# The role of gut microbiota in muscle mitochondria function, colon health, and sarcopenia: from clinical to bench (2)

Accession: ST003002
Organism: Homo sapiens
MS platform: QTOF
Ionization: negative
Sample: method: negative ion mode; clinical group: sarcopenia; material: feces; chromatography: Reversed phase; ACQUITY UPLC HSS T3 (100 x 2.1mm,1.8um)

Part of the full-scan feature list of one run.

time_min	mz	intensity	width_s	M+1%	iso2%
1.09	197.808	5.1e3	1	-	-
1.09	195.811	4.9e3	2	-	-
1.09	160.842	4.0e3	2	-	-
1.09	162.839	3.9e3	1	-	-
1.09	219.846	1.9e3	2	-	-
1.09	221.844	1.3e3	2	-	-
1.12	96.960	7.4e4	44	-	-
1.12	197.068	7.3e3	3	8	-
1.12	313.140	7.0e3	2	16	-
1.12	167.022	2.7e3	2	-	-
1.12	228.099	2.7e3	2	-	-
1.12	314.073	2.6e3	2	-	-
1.12	368.083	2.5e3	2	-	-
1.12	386.094	2.3e3	3	-	-
1.12	148.044	2.2e3	2	-	-
1.12	323.098	2.1e3	3	15	-
1.12	98.957	2.1e3	53	-	-
1.13	188.056	3.4e4	2	5	-
1.13	135.031	1.5e4	2	-	-
1.13	180.067	8.7e3	3	11	-
1.13	79.958	4.5e3	8	-	-
1.13	78.035	4.3e3	2	-	-
1.13	122.025	4.1e3	2	-	-
1.13	144.066	3.3e3	2	-	-
1.13	111.020	3.2e3	3	-	-
1.13	128.036	2.8e3	3	-	-
1.13	143.046	2.6e3	2	-	-
1.13	245.114	2.4e3	6	-	-
1.13	305.087	1.9e3	3	-	-
1.13	289.140	1.7e3	2	-	-
1.13	343.150	1.7e3	3	-	-
1.13	233.066	1.6e3	3	-	-
1.13	205.071	1.6e3	3	-	-
1.13	173.046	1.6e3	8	-	-
1.13	183.016	1.3e3	2	-	-
1.13	151.027	7.2e4	3	4	-
1.13	61.989	4.3e3	5	-	-
1.13	215.056	3.7e3	4	-	-
1.13	108.020	3.0e3	3	-	-
1.13	271.082	2.3e3	4	-	-
1.14	243.062	6.9e3	2	9	17
1.14	279.038	3.9e3	3	13	37
1.15	306.058	4.6e3	3	13	-
1.15	147.030	2.2e3	6	-	-
1.15	200.056	1.6e3	5	-	-
1.16	157.061	3.8e3	3	-	-
1.17	259.130	1.4e3	5	-	-
1.18	159.067	1.5e5	3	4	1
1.18	168.047	3.2e3	3	12	-
1.19	175.025	1.2e4	3	6	-
1.19	157.014	5.4e3	3	7	-
1.19	113.061	2.2e3	3	-	-
1.19	87.046	1.8e3	3	-	-
1.20	130.088	4.9e4	3	5	-
1.20	131.035	1.3e3	8	-	-
1.23	121.045	3.8e4	4	4	1
1.23	77.055	8.3e3	4	5	-
1.24	102.028	3.0e3	4	-	-
1.25	117.020	9.4e3	4	5	-
1.25	245.909	2.0e3	5	-	-
1.25	281.885	1.6e3	4	-	-
1.25	247.906	1.5e3	4	-	-
1.25	283.883	1.5e3	4	-	-
1.26	201.077	2.1e3	3	-	-
1.26	99.009	1.5e3	4	-	-
1.28	125.874	1.3e3	23	-	-
1.29	267.073	1.1e4	3	10	3
1.29	135.031	1.4e3	3	-	-
1.30	214.018	8.9e3	4	10	5
1.33	282.084	2.6e3	4	18	-
1.38	181.037	2.0e3	4	-	-
1.42	197.808	5.1e3	29	-	-
1.43	202.072	3.6e3	7	-	-
1.46	319.907	1.5e3	5	-	-
1.47	159.066	1.6e4	8	6	-
1.47	321.904	1.3e3	5	-	-
1.48	180.053	2.1e3	5	-	-
1.54	215.886	2.4e3	6	-	-
1.54	217.884	1.6e3	5	-	-
1.57	189.040	1.5e3	8	-	-
1.57	283.068	2.1e3	5	-	-
1.60	181.037	2.2e4	5	7	-
1.60	197.032	4.4e3	5	9	-
1.65	249.978	1.4e3	85	-	-
1.67	143.865	2.2e3	61	-	-
1.72	87.046	1.3e4	4	4	-
1.72	291.876	3.0e3	5	-	-
1.72	293.873	2.6e3	5	-	-
1.72	131.035	1.9e4	4	5	-
1.72	255.899	2.9e3	4	-	-
1.72	257.897	1.9e3	5	-	-
1.72	113.025	1.3e3	5	-	-
1.76	197.068	1.8e3	4	-	-
1.81	164.072	5.4e4	3	7	-
1.82	147.045	3.0e3	3	12	-
1.82	143.071	2.2e3	4	-	-
1.86	165.042	2.5e4	3	6	-
1.87	225.087	1.5e3	4	-	-
1.87	241.082	2.3e3	3	-	-
1.87	277.059	1.3e3	3	-	-
1.89	259.130	1.6e3	4	-	-
1.90	141.868	3.3e3	126	-	-
1.93	253.129	1.3e3	3	-	-
2.02	225.088	3.4e3	3	12	-
2.03	131.035	2.0e3	4	-	-
2.03	87.046	1.4e3	4	-	-
2.05	380.941	1.5e3	3	-	-
2.06	218.103	2.6e4	3	7	-
2.06	195.053	2.0e3	3	-	-
2.06	146.083	1.5e3	3	-	-
2.06	342.968	1.4e3	3	-	-
2.06	378.944	1.4e3	3	-	-
2.06	306.991	1.4e3	3	-	-
2.17	314.125	1.7e3	3	-	-
2.18	229.155	2.8e3	4	15	-
2.23	253.119	3.5e3	3	12	-
2.25	211.047	3.5e3	3	9	-
2.26	160.041	1.6e3	3	-	-
2.30	254.067	2.4e3	4	-	-
2.32	195.053	2.5e5	3	5	-
2.32	180.029	9.9e3	3	7	-
2.32	391.111	9.1e3	2	14	-
2.32	211.047	7.1e3	3	7	-
2.32	137.024	2.3e3	3	-	-
2.35	271.082	3.0e3	4	13	-
2.36	208.114	4.4e3	3	14	-
2.36	129.056	2.2e3	5	-	-
2.38	203.083	6.9e3	3	10	-
2.41	145.051	1.7e4	3	5	-
2.41	101.061	3.0e3	3	-	-
2.41	83.051	2.5e3	3	-	-
2.41	269.915	1.3e3	3	-	-
2.41	131.071	2.8e3	4	-	-
2.43	198.033	3.2e3	3	-	-
2.53	144.045	1.8e3	4	-	-
2.56	229.119	3.3e3	3	-	-
2.56	129.056	2.8e3	5	-	-
2.57	143.071	2.4e3	6	-	-
2.59	324.023	3.9e3	3	14	-
2.61	209.068	2.3e3	2	-	-
2.70	157.087	1.1e4	3	7	-
2.73	298.140	1.6e3	3	-	-
2.75	178.054	5.3e3	3	9	-
2.78	181.050	2.1e3	3	-	-
2.79	137.061	2.7e3	3	-	-
2.88	358.197	1.3e3	4	-	-
2.95	269.082	1.5e3	6	-	-
2.95	206.046	6.0e3	3	9	-
2.95	359.076	3.0e3	5	14	-
2.95	267.066	1.6e3	6	21	-
2.95	162.056	1.5e3	3	-	-
2.95	313.071	1.4e3	6	21	-
2.97	311.056	3.1e3	5	18	-
3.04	183.083	6.5e4	3	7	1
3.04	139.093	5.5e3	3	12	-
3.04	343.923	2.7e3	3	13	79
3.04	182.076	1.5e3	3	-	-
3.07	363.119	2.0e3	3	18	-
3.08	229.098	4.7e3	3	-	-
3.08	159.066	2.2e3	3	-	-
3.09	87.046	2.5e4	3	4	-
3.11	151.040	2.6e3	3	-	-
3.12	397.186	1.8e3	3	24	-
3.14	475.087	4.1e3	9	23	-
3.14	477.102	1.4e3	11	24	-
3.17	229.098	1.6e3	3	-	-
3.24	285.170	5.6e3	3	17	-
3.26	305.069	3.8e3	3	14	-
3.27	137.061	1.5e3	3	-	-
3.34	159.066	1.4e3	3	-	-
3.36	107.051	5.1e3	3	-	-
3.37	377.135	8.4e3	2	17	-
3.37	345.109	2.4e3	3	18	-
3.37	257.129	1.7e3	3	-	-
3.39	555.848	1.4e3	3	-	-
3.39	508.998	1.2e3	3	-	-
3.40	458.003	7.1e4	3	8	98
3.40	432.981	3.8e4	3	9	38
3.40	430.984	2.8e4	3	8	-
3.40	461.997	1.5e4	3	10	8
3.40	395.007	9.0e3	3	13	92
3.40	455.028	6.2e3	3	14	106
3.40	494.971	3.6e3	3	12	30
3.40	521.868	3.2e3	3	14	72
3.40	492.974	3.0e3	3	15	-
3.40	557.844	2.9e3	3	14	69
3.40	399.001	2.3e3	3	14	-
3.40	436.975	2.1e3	3	-	-
3.40	519.871	2.0e3	3	-	-
3.40	510.995	1.3e3	3	-	-
3.42	372.213	1.3e3	4	-	-
3.43	131.071	1.5e3	3	-	-
3.50	544.243	2.0e3	4	27	-
3.52	243.124	4.8e3	3	12	-
3.53	190.051	2.9e3	3	13	-
3.53	146.062	1.5e3	3	-	-
3.54	209.046	1.6e3	10	-	-
3.58	159.066	1.1e4	3	7	-
3.58	115.077	2.7e3	3	-	-
3.59	298.129	1.7e3	3	-	-
3.59	119.053	1.5e3	21	-	-
3.61	145.087	2.2e3	22	-	-
3.63	530.227	1.5e3	3	28	-
3.67	321.145	2.6e3	3	18	-
3.69	227.129	2.0e3	3	-	-
3.70	241.108	7.3e3	3	10	-
3.77	173.082	4.9e3	3	-	-
3.77	311.150	4.6e3	3	17	-
3.86	301.165	2.2e4	2	11	-
3.86	426.030	1.3e3	2	-	-
3.87	209.082	9.5e3	3	9	-
3.88	248.092	1.3e3	3	-	-
3.93	343.082	2.1e3	3	18	-
3.93	165.056	5.7e3	3	-	-
3.95	309.134	3.7e3	3	21	-
3.96	187.007	2.1e3	5	-	-
3.98	219.846	4.9e3	38	-	-
3.99	318.910	1.3e3	4	-	-
4.00	98.067	8.4e4	3	4	-
4.00	156.072	4.5e4	3	6	-
4.00	112.082	5.8e3	4	8	-
4.00	316.912	1.3e3	4	-	-
4.01	97.060	2.6e3	3	-	-
4.01	155.065	1.5e3	3	-	-
4.03	221.843	2.9e3	38	-	-
4.03	255.822	2.7e3	38	-	-
4.03	392.098	2.5e3	3	19	-
4.03	329.102	2.4e3	3	21	-
4.07	220.061	1.0e4	4	9	-
4.07	186.056	1.7e3	3	-	-
4.07	116.051	1.6e3	4	-	-
4.07	249.051	1.6e3	4	-	-
4.07	407.124	1.4e3	4	28	-
4.07	146.062	1.4e3	3	-	-
4.07	174.056	1.3e3	4	-	-
4.07	423.118	1.3e3	3	-	-
4.07	127.871	1.3e3	4	-	-
4.08	204.067	1.2e5	3	8	1
4.08	158.061	9.5e3	3	10	-
4.08	144.045	4.7e3	4	11	-
4.08	128.051	2.4e3	4	18	-
4.08	409.140	1.8e3	3	22	-
4.08	130.066	1.5e3	4	-	-
4.08	349.118	1.4e3	3	-	-
4.08	142.066	1.4e3	3	-	-
4.08	328.931	3.4e3	4	15	55
4.08	125.874	2.2e3	4	-	-
4.12	101.061	2.1e4	3	5	-
4.13	319.129	1.4e3	4	-	-
4.14	335.161	2.0e3	5	-	-
4.14	259.145	1.4e3	5	-	-
4.15	141.868	2.6e3	36	-	-
4.16	329.102	6.0e3	3	16	-
4.16	327.087	1.8e3	3	23	-
4.17	160.842	5.0e3	37	-	-
4.17	291.126	2.1e3	3	-	-
4.21	315.087	1.8e3	5	24	-
4.28	101.061	4.3e4	3	4	-
4.28	289.905	1.5e3	3	-	-
4.28	291.902	1.2e3	3	-	-
4.28	315.123	4.3e3	3	22	-
4.28	165.041	2.6e3	3	-	-
4.30	329.103	5.7e3	3	20	-
4.30	285.113	1.5e3	3	-	-
4.32	165.072	1.7e4	3	8	-
4.32	121.082	1.4e4	3	7	-
4.35	157.087	1.7e3	32	-	-
4.38	335.161	1.7e3	3	-	-
4.38	259.145	1.3e3	3	-	-
4.41	235.000	2.2e4	3	10	7
4.41	278.990	1.6e4	3	12	8
4.41	174.997	4.2e3	3	8	-
4.41	150.002	1.7e3	3	-	-
4.41	439.831	1.3e3	3	-	-
4.42	187.098	2.0e4	3	8	-
4.42	245.139	2.4e3	3	-	-
4.42	125.097	1.8e3	3	-	-
4.42	394.150	2.4e3	4	25	-
4.43	331.154	3.6e3	4	21	-
4.47	243.124	1.3e3	4	-	-
4.48	235.139	4.2e3	3	16	-
4.50	121.029	2.8e3	3	-	-
4.52	359.113	4.6e3	3	17	-
4.53	269.045	1.8e3	5	18	-
4.55	319.191	1.3e4	3	16	-
4.57	162.839	4.4e3	173	-	-
4.57	219.846	5.1e3	36	-	-
4.57	257.819	3.8e3	36	-	-
4.57	347.160	1.3e3	5	-	-
4.58	199.805	3.5e3	37	-	-
4.59	159.102	4.1e3	23	10	-
4.60	195.811	5.8e3	36	-	-
4.61	91.056	5.7e4	3	5	-
4.61	197.808	6.9e3	36	-	-
4.61	135.045	1.5e3	3	-	-
4.62	317.150	2.5e4	3	14	-
4.62	380.146	2.7e3	3	22	-
4.64	255.822	3.5e3	36	11	-
4.64	221.843	3.3e3	36	-	-
4.64	445.189	1.8e3	3	30	-
4.64	164.836	1.4e3	37	-	-
4.65	386.160	2.2e3	4	24	-
4.67	257.129	1.5e3	3	-	-
4.68	389.123	2.6e3	3	25	-
4.69	257.166	1.4e3	3	-	-
4.69	297.097	1.3e3	3	-	-
4.72	283.118	2.5e3	5	-	-
4.73	589.303	1.6e5	5	29	13
4.73	652.297	1.9e4	4	28	15
4.73	687.269	5.0e3	5	30	19
4.73	61.989	5.0e3	8	-	-
4.73	243.124	4.6e3	3	17	-
4.73	625.278	3.3e3	6	32	36
4.74	380.146	4.4e3	3	24	-
4.74	907.458	1.6e3	3	54	-
4.74	545.312	1.4e3	6	40	-
4.75	317.150	1.3e4	3	15	-
4.79	417.158	5.2e3	3	19	-
4.81	319.165	1.7e3	3	-	-
4.84	619.312	2.3e3	6	44	24
4.85	387.184	1.7e3	4	21	-
4.88	376.103	3.5e3	5	21	-
4.88	313.108	1.9e3	5	28	-
4.91	657.329	6.5e3	3	31	10
4.91	201.113	5.0e3	3	10	-
4.93	255.150	2.2e3	3	-	-
4.93	399.169	1.3e3	3	-	-
4.98	319.190	2.2e3	2	-	-
4.99	413.163	5.2e3	4	20	8
5.01	227.035	1.5e3	4	-	-
5.01	255.066	3.1e3	3	15	-
5.06	162.839	4.7e3	149	-	-
5.07	193.087	2.5e4	3	8	-
5.07	353.927	1.4e3	3	-	-
5.13	164.836	1.4e3	121	-	-
5.13	359.170	1.3e3	4	-	-
5.14	637.394	1.4e3	4	40	-
5.15	305.081	3.0e4	3	6	3
5.23	160.842	5.2e3	149	-	-
5.25	351.134	2.0e3	3	24	-
5.25	357.101	1.5e3	4	-	-
5.28	171.103	2.0e3	41	-	-
5.30	188.072	1.4e3	3	-	-
5.31	127.077	6.7e3	3	9	-
5.31	373.186	1.9e3	4	21	-
5.31	393.194	6.4e3	3	20	-
5.31	115.077	1.7e3	3	-	-
5.34	231.064	1.6e3	4	-	-
5.35	149.061	2.1e5	3	5	-
5.37	315.160	1.6e3	3	-	-
5.37	378.155	1.3e3	3	-	-
5.39	173.118	6.6e3	23	-	-
5.41	259.816	1.6e3	123	-	-
5.41	221.843	3.8e3	126	-	-
5.41	343.212	1.3e3	3	-	-
5.47	251.128	3.8e3	3	12	-
5.47	385.168	1.5e3	4	-	-
5.51	257.819	4.6e3	125	-	-
5.51	387.201	3.1e3	4	21	-
5.52	174.997	1.7e3	3	-	-
5.53	199.805	4.2e3	179	-	-
5.59	429.194	1.5e3	4	27	-
5.59	276.160	1.4e3	3	-	-
5.61	215.129	2.5e3	3	-	-
5.63	369.173	3.2e3	4	22	-
5.63	376.140	1.9e3	3	-	-
5.64	170.997	2.2e3	4	-	-
5.64	413.199	2.0e3	4	27	-
5.65	345.227	4.1e3	3	18	-
5.65	219.845	6.3e3	125	-	-
5.65	403.269	2.7e3	6	23	-
5.68	625.340	3.0e4	3	27	6
5.68	197.808	8.2e3	182	-	-
5.71	409.189	2.5e3	13	-	-
5.75	204.100	2.8e4	3	10	-
5.75	407.279	2.1e3	4	29	-
5.77	195.811	7.4e3	186	-	-
5.78	227.129	2.0e3	4	-	-
5.80	242.176	4.8e3	3	15	-
5.80	225.926	1.4e3	58	-	-
5.84	485.220	1.1e4	3	21	-
5.85	360.108	2.5e4	3	13	2
5.85	297.113	1.3e4	3	15	-
5.85	333.090	6.3e3	3	20	27
5.85	411.105	2.3e3	3	23	-
5.85	514.284	4.7e4	3	20	5
5.85	407.279	2.5e3	3	23	-
5.86	393.194	1.6e3	10	23	-
5.89	329.233	1.1e4	4	15	-
5.89	392.228	1.4e3	6	-	-
5.90	487.235	2.0e3	8	33	-
5.93	621.399	3.1e3	3	40	-
5.93	597.354	1.7e3	3	37	35
5.94	624.373	1.4e3	4	45	-
5.95	209.949	2.9e3	50	-	-
5.99	301.201	2.2e3	4	17	-
6.00	549.278	2.2e3	4	28	-
6.00	257.082	1.3e3	4	-	-
6.01	464.302	2.4e5	3	21	2
6.01	929.609	2.5e4	2	45	9
